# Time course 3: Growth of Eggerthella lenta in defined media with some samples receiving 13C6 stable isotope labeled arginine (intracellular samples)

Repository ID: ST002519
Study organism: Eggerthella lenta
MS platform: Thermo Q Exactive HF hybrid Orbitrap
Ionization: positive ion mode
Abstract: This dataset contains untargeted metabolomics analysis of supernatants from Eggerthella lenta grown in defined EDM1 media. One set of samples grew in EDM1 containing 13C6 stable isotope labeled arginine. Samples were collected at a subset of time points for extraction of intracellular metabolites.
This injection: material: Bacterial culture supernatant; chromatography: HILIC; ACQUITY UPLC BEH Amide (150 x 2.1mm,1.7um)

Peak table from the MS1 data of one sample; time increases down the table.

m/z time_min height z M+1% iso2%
214.029 10.62 1.6e5 - - -
298.043 10.62 3.8e4 - - -
288.920 10.62 3.2e4 - - -
192.102 10.62 3.0e4 - - -
87.044 10.62 2.8e4 - - -
215.081 10.63 1.1e5 - - -
562.846 10.63 3.2e4 - - -
158.154 10.63 3.1e4 - - -
366.865 10.63 3.1e4 - - -
288.197 10.63 3.0e4 - - -
210.185 10.63 3.0e4 - - -
111.968 10.63 2.6e4 - - -
214.048 10.65 8.2e4 - - -
119.086 10.65 6.9e4 - - -
228.232 10.65 4.1e4 - - -
179.064 10.65 3.9e4 - - -
193.930 10.65 3.8e4 - - -
141.962 10.65 3.3e4 - - -
160.116 10.65 2.9e4 - - -
159.149 10.65 2.7e4 - - -
142.123 10.65 2.6e4 - - -
230.890 10.66 6.5e4 - - -
78.042 10.66 6.4e4 - - -
213.867 10.66 5.3e4 - - -
129.979 10.66 4.0e4 - - -
165.064 10.66 2.9e4 - - -
213.208 10.67 7.9e4 - - -
540.332 10.67 4.5e4 - - -
174.113 10.67 2.9e4 - - -
183.113 10.67 2.9e4 - - -
193.143 10.67 2.8e4 - - -
214.139 10.68 5.9e4 - - -
159.027 10.68 5.3e4 - - -
196.152 10.69 5.3e4 - - -
214.311 10.69 4.2e4 - - -
144.985 10.69 3.1e4 - - -
154.123 10.69 2.9e4 - - -
81.034 10.69 2.9e4 - - -
98.071 10.69 2.8e4 - - -
118.088 10.71 2.9e4 - - -
